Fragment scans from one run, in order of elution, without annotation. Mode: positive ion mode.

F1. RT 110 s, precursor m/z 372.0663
|MZ|Abundance|
|---|---|
|90.9769|5|
|98.9846|100|
|101.0599|6|
|111.0444|5|
|129.0545|7|
|147.0645|5|
|174.9918|39|
|243.1131|5|
|250.9990|23|
|306.0931|7|
|306.1287|13|
|306.1613|14|
|325.8749|5|
|327.0069|6|
|347.8282|5|

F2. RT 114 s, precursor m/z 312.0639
|MZ|Abundance|
|---|---|
|150.0774|95|
|158.0600|5|
|170.9852|4|
|186.9799|6|
|188.9956|4|
|204.9904|8|
|219.0062|4|
|227.0475|34|
|243.0426|29|
|245.0581|69|
|261.0531|18|
|271.0370|28|
|289.0479|100|

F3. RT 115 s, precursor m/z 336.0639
|MZ|Abundance|
|---|---|
|89.0602|9|
|151.0961|6|
|165.1021|12|
|251.0477|59|
|265.0268|7|
|267.0425|21|
|269.0581|100|
|283.0371|4|
|285.0520|12|
|295.0375|64|
|306.1264|5|
|306.1579|5|
|313.0126|4|
|313.0479|83|
|319.2849|4|

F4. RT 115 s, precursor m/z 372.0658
|MZ|Abundance|
|---|---|
|90.9770|6|
|98.9845|100|
|111.0441|6|
|130.0582|5|
|147.0649|7|
|174.9922|42|
|186.2077|4|
|251.0011|26|
|306.0769|5|
|306.1177|10|
|306.1495|15|
|306.1786|8|
|327.0068|7|
|337.0634|4|

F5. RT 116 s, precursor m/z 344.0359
|MZ|Abundance|
|---|---|
|98.9846|100|
|149.0697|22|
|162.0774|13|
|174.0773|23|
|174.9921|35|
|202.1084|4|
|216.1244|9|
|217.1323|11|
|250.9998|15|
|327.0081|5|
|344.0367|30|

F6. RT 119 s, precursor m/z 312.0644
|MZ|Abundance|
|---|---|
|150.0774|33|
|156.9692|3|
|158.0601|4|
|170.9846|4|
|186.9806|7|
|188.9957|8|
|204.9909|10|
|227.0475|33|
|243.0426|29|
|245.0582|68|
|261.0531|20|
|271.0374|30|
|289.0480|100|
|306.1586|3|

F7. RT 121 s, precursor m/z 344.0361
|MZ|Abundance|
|---|---|
|98.9846|100|
|149.0696|25|
|162.0773|12|
|174.0775|25|
|174.9921|33|
|202.1087|6|
|216.1244|10|
|217.1322|14|
|250.9999|14|
|327.0088|5|
|344.0366|39|

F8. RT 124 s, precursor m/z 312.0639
|MZ|Abundance|
|---|---|
|150.0766|5|
|156.9698|3|
|158.0602|5|
|170.9857|3|
|186.9799|9|
|188.9956|8|
|204.9905|11|
|227.0475|33|
|241.0278|3|
|243.0426|26|
|245.0582|67|
|261.0532|18|
|271.0371|29|
|289.0479|100|
|306.1546|3|

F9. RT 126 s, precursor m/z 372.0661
|MZ|Abundance|
|---|---|
|90.9770|7|
|98.9846|100|
|129.0546|10|
|147.0648|7|
|158.0597|6|
|174.9922|47|
|251.0002|31|
|306.0804|7|
|306.1173|13|
|306.1474|15|
|327.0069|8|

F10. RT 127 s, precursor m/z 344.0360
|MZ|Abundance|
|---|---|
|98.9846|100|
|149.0695|35|
|162.0773|20|
|174.0774|33|
|174.9921|33|
|202.1087|7|
|216.1240|13|
|217.1320|20|
|251.0000|14|
|327.0079|5|
|344.0363|58|

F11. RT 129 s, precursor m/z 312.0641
|MZ|Abundance|
|---|---|
|156.9692|4|
|158.0601|5|
|186.9798|4|
|200.9959|4|
|204.9903|4|
|227.0476|34|
|241.0267|10|
|243.0425|28|
|245.0582|67|
|261.0531|18|
|271.0374|27|
|289.0479|100|
|312.0627|3|

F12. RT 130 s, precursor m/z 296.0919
|MZ|Abundance|
|---|---|
|84.9602|33|
|102.9705|3|
|139.0866|4|
|158.0601|4|
|164.0930|100|
|180.0885|6|
|227.0700|4|
|245.0808|13|
|263.0909|6|
|273.0159|4|
|273.0754|25|
|291.0862|20|

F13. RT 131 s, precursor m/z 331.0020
|MZ|Abundance|
|---|---|
|98.9846|100|
|174.9921|6|
|176.9890|11|
|213.9669|11|
|231.9775|7|
|308.0461|8|

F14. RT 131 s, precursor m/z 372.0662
|MZ|Abundance|
|---|---|
|98.9846|100|
|101.0600|6|
|111.0440|9|
|118.0817|5|
|129.0546|5|
|148.0692|4|
|174.9922|37|
|185.1082|6|
|251.0007|22|
|306.1118|10|
|306.1414|12|
|307.9370|4|
|327.0070|5|

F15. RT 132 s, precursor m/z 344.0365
|MZ|Abundance|
|---|---|
|98.9846|89|
|149.0696|63|
|162.0773|36|
|174.0774|57|
|174.9921|31|
|202.1087|12|
|216.1244|22|
|217.1322|36|
|249.1220|3|
|250.9998|17|
|327.0084|5|
|344.0364|100|

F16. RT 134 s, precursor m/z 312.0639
|MZ|Abundance|
|---|---|
|156.9700|3|
|173.0006|4|
|200.9957|6|
|227.0475|27|
|241.0267|14|
|243.0425|26|
|245.0581|68|
|261.0527|14|
|271.0373|26|
|289.0477|100|

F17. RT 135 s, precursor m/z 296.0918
|MZ|Abundance|
|---|---|
|84.9602|94|
|90.9771|6|
|102.9706|8|
|109.0676|3|
|139.0863|14|
|158.0598|15|
|159.0681|5|
|164.0931|100|
|180.0877|5|
|190.0860|5|
|210.1043|3|
|227.0697|13|
|229.0261|7|
|245.0805|38|
|263.0909|20|
|273.0164|8|
|273.0759|73|
|291.0861|44|

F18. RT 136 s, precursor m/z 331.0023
|MZ|Abundance|
|---|---|
|98.9845|100|
|174.9922|6|
|176.9890|13|
|213.9669|15|
|231.9775|9|
|288.0395|3|
|308.0460|8|

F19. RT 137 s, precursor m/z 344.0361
|MZ|Abundance|
|---|---|
|98.9846|100|
|149.0696|31|
|162.0774|18|
|174.0775|27|
|174.9922|36|
|202.1086|6|
|216.1246|13|
|217.1322|18|
|251.0001|16|
|327.0081|5|
|344.0366|48|

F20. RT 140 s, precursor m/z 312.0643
|MZ|Abundance|
|---|---|
|156.9693|4|
|173.0009|4|
|186.0212|4|
|200.9958|6|
|227.0475|31|
|241.0267|14|
|243.0424|27|
|245.0581|70|
|261.0531|16|
|271.0372|26|
|289.0478|100|

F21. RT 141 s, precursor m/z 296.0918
|MZ|Abundance|
|---|---|
|84.9602|100|
|87.0443|4|
|90.9772|7|
|97.1005|4|
|102.9707|11|
|130.0649|5|
|139.0865|17|
|158.0599|16|
|159.0677|9|
|159.1113|5|
|164.0931|57|
|177.9394|4|
|211.0166|5|
|227.0699|8|
|229.0260|5|
|245.0806|32|
|255.0654|8|
|263.0904|22|
|268.0269|4|
|273.0153|7|
|273.0757|83|
|291.0862|48|

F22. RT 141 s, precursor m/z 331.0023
|MZ|Abundance|
|---|---|
|98.9846|100|
|174.9921|7|
|176.9891|12|
|213.9671|13|
|231.9776|8|
|308.0465|8|

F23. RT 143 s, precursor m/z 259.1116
|MZ|Abundance|
|---|---|
|86.0608|2|
|113.9638|3|
|128.9508|7|
|131.9737|1|
|146.0602|6|
|146.9610|2|
|182.0838|11|
|185.1068|3|
|194.9409|3|
|195.0916|11|
|198.0788|2|
|211.0865|34|
|212.9508|3|
|213.1024|14|
|213.1223|2|
|217.9561|4|
|218.0774|2|
|223.0864|6|
|231.1124|4|
|241.0969|32|
|241.1333|2|
|259.1082|100|

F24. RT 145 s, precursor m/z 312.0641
|MZ|Abundance|
|---|---|
|107.0495|4|
|149.9444|3|
|150.0775|4|
|158.0598|17|
|160.0866|4|
|167.0638|10|
|173.0018|4|
|186.0201|5|
|200.9960|5|
|227.0475|29|
|241.0268|7|
|243.0427|34|
|245.0582|61|
|247.9039|4|
|261.0526|14|
|271.0373|28|
|289.0477|100|

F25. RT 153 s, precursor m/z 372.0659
|MZ|Abundance|
|---|---|
|98.9846|100|
|101.0596|4|
|111.0445|5|
|112.8761|4|
|129.0547|6|
|134.9892|4|
|142.0703|5|
|146.0597|8|
|147.0652|11|
|174.9920|38|
|215.1169|4|
|251.0010|22|
|269.9920|4|
|306.0955|11|
|306.1289|13|
|325.8740|5|
|327.0068|8|

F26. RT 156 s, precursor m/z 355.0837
|MZ|Abundance|
|---|---|
|90.9772|33|
|158.9641|7|
|210.0090|12|
|219.1096|3|
|226.0037|8|
|228.0188|3|
|252.9904|6|
|253.9984|100|
|271.0003|4|
|272.0089|13|
|296.0464|4|
|306.0984|4|
|306.1289|3|
|314.0562|17|
|332.0670|14|

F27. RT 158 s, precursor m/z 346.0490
|MZ|Abundance|
|---|---|
|90.9772|4|
|98.9846|42|
|160.0757|7|
|174.9922|10|
|176.9894|5|
|252.9967|5|
|259.0161|7|
|277.0269|100|
|305.0215|13|

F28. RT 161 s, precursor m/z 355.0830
|MZ|Abundance|
|---|---|
|90.9771|6|
|169.9897|4|
|210.0085|10|
|226.0034|6|
|228.0193|4|
|252.9903|3|
|253.9982|100|
|272.0088|16|
|296.0447|10|
|314.0554|14|
|332.0662|11|

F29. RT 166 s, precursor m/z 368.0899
|MZ|Abundance|
|---|---|
|158.0603|3|
|197.0006|3|
|209.1283|5|
|224.9950|8|
|243.0053|7|
|245.0219|7|
|281.0574|13|
|283.0735|42|
|297.0533|4|
|299.0672|63|
|301.0843|50|
|309.0536|4|
|317.0749|7|
|327.0634|100|
|345.0739|74|

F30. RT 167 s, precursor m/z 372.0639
|MZ|Abundance|
|---|---|
|98.9846|100|
|111.0441|12|
|120.0446|5|
|129.0547|10|
|158.0596|7|
|167.0939|6|
|174.9914|25|
|211.0975|9|
|226.0030|11|
|226.0725|7|
|229.1091|6|
|243.1244|10|
|244.0825|8|
|250.9998|27|
|269.9939|39|
|274.9926|6|
|288.0052|7|
|301.0486|13|
|331.0605|7|
|331.1004|6|
|344.0660|6|
|364.2237|6|

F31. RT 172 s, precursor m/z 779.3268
|MZ|Abundance|
|---|---|
|281.0576|6|
|283.0734|15|
|297.0522|6|
|299.0684|26|
|301.0842|21|
|317.0790|4|
|326.0594|3|
|327.0633|48|
|344.0698|4|
|345.0740|48|
|489.1796|6|
|507.1897|100|
|524.1929|5|
|525.2000|63|
|548.2166|3|
|553.1964|9|

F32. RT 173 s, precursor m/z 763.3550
|MZ|Abundance|
|---|---|
|84.9602|10|
|283.0962|10|
|301.1068|31|
|311.0910|30|
|319.1172|6|
|329.1017|100|
|347.1122|20|
|537.2229|16|

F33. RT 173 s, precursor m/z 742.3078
|MZ|Abundance|
|---|---|
|173.9609|7|
|185.9608|9|
|230.0234|6|
|296.0089|7|
|299.0687|11|
|340.0714|88|
|341.0793|100|
|352.0714|8|
|353.0792|56|
|358.0820|14|
|359.0900|6|
|366.0869|10|
|370.0828|7|
|371.0900|10|
|396.1329|4|
|401.0993|5|
|402.0710|4|
|516.1770|4|

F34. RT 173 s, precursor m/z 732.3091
|MZ|Abundance|
|---|---|
|121.0647|4|
|219.9813|4|
|234.0205|7|
|252.0316|100|
|280.0264|72|
|299.0674|7|
|341.0671|4|
|460.1532|26|
|463.1264|5|
|506.1823|39|
|507.1875|5|
|524.1932|14|

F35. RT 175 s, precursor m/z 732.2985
|MZ|Abundance|
|---|---|
|234.0205|7|
|252.0315|100|
|279.0295|3|
|280.0264|71|
|299.0684|5|
|327.0652|3|
|460.1525|32|
|463.1267|4|
|506.1821|24|
|507.1909|5|
|524.1934|6|

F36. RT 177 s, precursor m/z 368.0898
|MZ|Abundance|
|---|---|
|185.0011|4|
|211.0166|5|
|240.9902|4|
|257.0218|5|
|281.0577|11|
|283.0735|37|
|297.0529|12|
|299.0684|70|
|301.0843|46|
|317.0793|8|
|327.0634|100|
|345.0739|68|
|368.0906|4|

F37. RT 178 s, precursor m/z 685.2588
|MZ|Abundance|
|---|---|
|205.9900|5|
|234.0200|5|
|252.0315|100|
|253.0346|8|
|280.0264|77|
|281.0295|12|
|294.0298|4|
|299.0676|4|
|400.1085|13|
|413.1136|9|
|459.1447|22|
|460.1526|8|
|506.1836|12|

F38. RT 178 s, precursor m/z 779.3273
|MZ|Abundance|
|---|---|
|281.0586|3|
|283.0744|9|
|299.0684|21|
|301.0846|12|
|317.0782|3|
|327.0634|23|
|345.0730|23|
|489.1819|8|
|506.1822|4|
|507.1899|100|
|525.2001|29|
|553.1886|4|

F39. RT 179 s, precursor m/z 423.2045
|MZ|Abundance|
|---|---|
|121.0649|100|
|130.0651|6|
|138.0913|25|
|180.1018|80|

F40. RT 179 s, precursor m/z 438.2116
|MZ|Abundance|
|---|---|
|158.0601|7|
|202.0838|17|
|224.0659|11|
|249.1206|4|
|259.1150|100|
|368.9565|3|
|369.9946|5|

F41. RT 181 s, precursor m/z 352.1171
|MZ|Abundance|
|---|---|
|84.9603|41|
|102.9704|3|
|130.0649|6|
|158.0598|13|
|159.0647|5|
|202.0843|4|
|242.0912|4|
|259.0961|3|
|260.1000|7|
|265.0847|6|
|273.7337|3|
|283.0959|32|
|287.0910|11|
|288.0938|21|
|301.1069|73|
|305.1016|4|
|306.1059|9|
|311.0905|35|
|319.1164|10|
|329.1019|100|
|347.1133|21|

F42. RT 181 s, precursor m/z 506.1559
|MZ|Abundance|
|---|---|
|98.9846|9|
|121.0650|29|
|130.0650|3|
|138.0911|8|
|180.1020|22|
|234.0215|5|
|236.0352|4|
|252.0317|100|
|259.1148|5|
|280.0271|41|
|362.9541|3|
|435.3615|3|
|460.1500|12|
|465.1853|4|

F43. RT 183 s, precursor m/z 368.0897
|MZ|Abundance|
|---|---|
|98.9845|4|
|158.0602|19|
|159.0676|8|
|169.0058|6|
|185.0013|4|
|209.1283|5|
|211.0153|4|
|242.0661|4|
|257.0212|4|
|260.0758|7|
|281.0578|14|
|283.0735|32|
|286.0565|9|
|297.0518|9|
|299.0682|66|
|301.0843|39|
|303.0639|7|
|304.0658|19|
|317.0764|9|
|327.0632|100|
|345.0738|63|
|368.0897|4|

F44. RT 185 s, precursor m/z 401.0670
|MZ|Abundance|
|---|---|
|165.9711|8|
|179.9866|7|
|231.0345|5|
|239.9821|7|
|240.9906|10|
|268.9852|7|
|276.0189|8|
|285.0321|5|
|286.0396|27|
|288.0195|11|
|289.0266|9|
|304.0146|6|
|304.0500|14|
|314.0345|97|
|316.0139|32|
|317.0214|6|
|318.0296|30|
|332.0468|35|
|336.0409|5|
|360.0405|77|
|378.0507|100|
|401.0688|5|

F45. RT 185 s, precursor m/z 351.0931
|MZ|Abundance|
|---|---|
|90.9771|59|
|158.0597|5|
|214.0325|5|
|283.1051|100|
|287.0917|3|
|305.0868|49|

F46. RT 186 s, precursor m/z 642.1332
|MZ|Abundance|
|---|---|
|82.9975|5|
|187.8618|5|
|200.9082|5|
|203.9592|19|
|283.1048|13|
|336.0116|5|
|354.0278|13|
|355.0344|35|
|379.0245|6|
|397.0321|18|
|422.0812|6|
|440.0861|7|
|505.0767|12|
|529.3420|6|
|553.1077|24|
|596.1311|11|
|614.0522|8|
|614.1430|100|
|642.1332|16|

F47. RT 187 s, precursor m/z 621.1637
|MZ|Abundance|
|---|---|
|202.0314|8|
|315.0418|30|
|317.0574|9|
|333.0529|96|
|334.0561|3|
|361.0480|43|
|557.1483|6|
|575.1572|100|
|593.1708|6|

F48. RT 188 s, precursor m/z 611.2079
|MZ|Abundance|
|---|---|
|90.9772|34|
|283.1051|100|
|305.0871|63|
|351.0210|5|
|351.0924|7|

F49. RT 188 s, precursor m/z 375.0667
|MZ|Abundance|
|---|---|
|122.0716|12|
|151.0978|46|
|158.0597|14|
|214.9913|8|
|240.9906|15|
|242.9860|7|
|271.0168|11|
|286.0398|18|
|288.0181|13|
|289.0274|28|
|290.0134|40|
|291.0230|7|
|300.0197|8|
|304.0502|26|
|306.0458|100|
|308.0255|15|
|314.0346|73|
|318.0297|53|
|334.0403|21|
|336.0392|6|
|352.0517|94|
|375.0685|15|

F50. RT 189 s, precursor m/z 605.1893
|MZ|Abundance|
|---|---|
|299.0699|7|
|317.0435|4|
|317.0807|86|
|335.0913|41|
|345.0759|100|
|363.0858|33|
|559.1852|8|

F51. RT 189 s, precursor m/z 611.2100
|MZ|Abundance|
|---|---|
|90.9772|38|
|283.1051|100|
|305.0871|71|
|351.0208|6|
|351.0936|6|

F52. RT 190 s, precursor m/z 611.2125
|MZ|Abundance|
|---|---|
|90.9771|31|
|283.1050|100|
|305.0869|60|
|306.0333|4|
|306.0612|4|
|306.0898|4|
|351.0189|5|
|351.0929|6|

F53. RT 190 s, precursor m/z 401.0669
|MZ|Abundance|
|---|---|
|159.0280|6|
|165.9714|6|
|179.9869|6|
|239.9834|5|
|240.9905|7|
|273.0316|12|
|286.0394|22|
|288.0204|7|
|289.0263|7|
|291.0424|100|
|300.0189|4|
|304.0145|7|
|304.0501|8|
|314.0341|77|
|316.0140|25|
|317.0218|5|
|318.0298|24|
|319.0373|38|
|332.0471|29|
|360.0404|66|
|378.0508|85|
|401.0693|6|

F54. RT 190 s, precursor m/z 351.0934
|MZ|Abundance|
|---|---|
|90.9771|57|
|158.0602|3|
|214.0325|4|
|283.1050|100|
|305.0870|48|

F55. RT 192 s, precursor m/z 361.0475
|MZ|Abundance|
|---|---|
|158.0606|3|
|292.0452|11|
|315.0410|8|
|317.0578|9|
|333.0528|100|
|361.0475|14|

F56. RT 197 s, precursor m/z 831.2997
|MZ|Abundance|
|---|---|
|315.0415|7|
|317.0566|5|
|333.0529|100|
|361.0479|62|
|525.1790|13|
|575.1561|5|

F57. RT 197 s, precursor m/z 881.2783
|MZ|Abundance|
|---|---|
|315.0418|8|
|317.0570|6|
|333.0530|100|
|361.0479|58|
|575.1586|16|

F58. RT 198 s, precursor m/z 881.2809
|MZ|Abundance|
|---|---|
|315.0414|7|
|317.0580|5|
|333.0529|100|
|361.0477|65|
|575.1578|18|

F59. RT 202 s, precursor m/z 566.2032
|MZ|Abundance|
|---|---|
|124.0758|9|
|154.0736|7|
|167.1305|7|
|210.0081|7|
|226.0033|13|
|228.0187|7|
|253.9982|100|
|267.0064|5|
|272.0087|16|
|282.0657|14|
|285.0547|5|
|296.0457|8|
|310.0607|22|
|311.0689|8|
|328.0716|16|
|329.0795|11|
|356.0663|100|
|374.0773|7|
|474.1915|8|
|492.2023|9|
|510.2138|9|
|538.2083|22|

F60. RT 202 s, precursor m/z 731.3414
|MZ|Abundance|
|---|---|
|193.1332|3|
|267.0785|27|
|281.0583|5|
|283.0735|8|
|285.0894|34|
|311.0682|59|
|328.0830|4|
|329.0792|77|
|352.0956|4|
|475.1992|15|
|493.2106|100|
|516.2267|3|
|521.2062|13|

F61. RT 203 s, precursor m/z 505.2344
|MZ|Abundance|
|---|---|
|84.9602|25|
|211.1444|5|
|266.0471|27|
|267.0502|27|
|267.1012|4|
|285.1119|20|
|294.0420|15|
|295.0456|15|
|295.0950|10|
|303.1237|8|
|313.1067|100|
|331.1171|26|

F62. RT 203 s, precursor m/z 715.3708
|MZ|Abundance|
|---|---|
|84.9602|16|
|266.0465|4|
|285.1119|11|
|294.0417|3|
|295.0954|10|
|303.1226|5|
|313.1068|100|
|331.1174|30|
|336.1231|3|
|505.2331|18|

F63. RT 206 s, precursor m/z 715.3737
|MZ|Abundance|
|---|---|
|84.9602|16|
|266.0475|5|
|267.1019|3|
|285.1119|13|
|294.0419|4|
|295.0954|10|
|303.1227|7|
|313.1068|100|
|331.1172|30|
|505.2337|18|

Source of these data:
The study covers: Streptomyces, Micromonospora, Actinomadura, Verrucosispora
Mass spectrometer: Q Exactive
Study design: Marine actinomycete strains isolated from sediments were cultured under identical conditions and their ethyl acetate crude extracts profiled by untargeted LC-MS/MS. The study compares metabolite profiles across strains and genera to assess the influence of taxonomy.
Preparation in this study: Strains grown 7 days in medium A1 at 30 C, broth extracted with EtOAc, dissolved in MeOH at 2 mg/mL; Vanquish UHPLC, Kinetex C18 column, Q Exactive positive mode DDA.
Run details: time: 7 days; medium: medium A1; extract: ethyl acetate; material: bacterial culture crude extract; method: Q Exactive, C18, positive mode; strain: PTE-012
Data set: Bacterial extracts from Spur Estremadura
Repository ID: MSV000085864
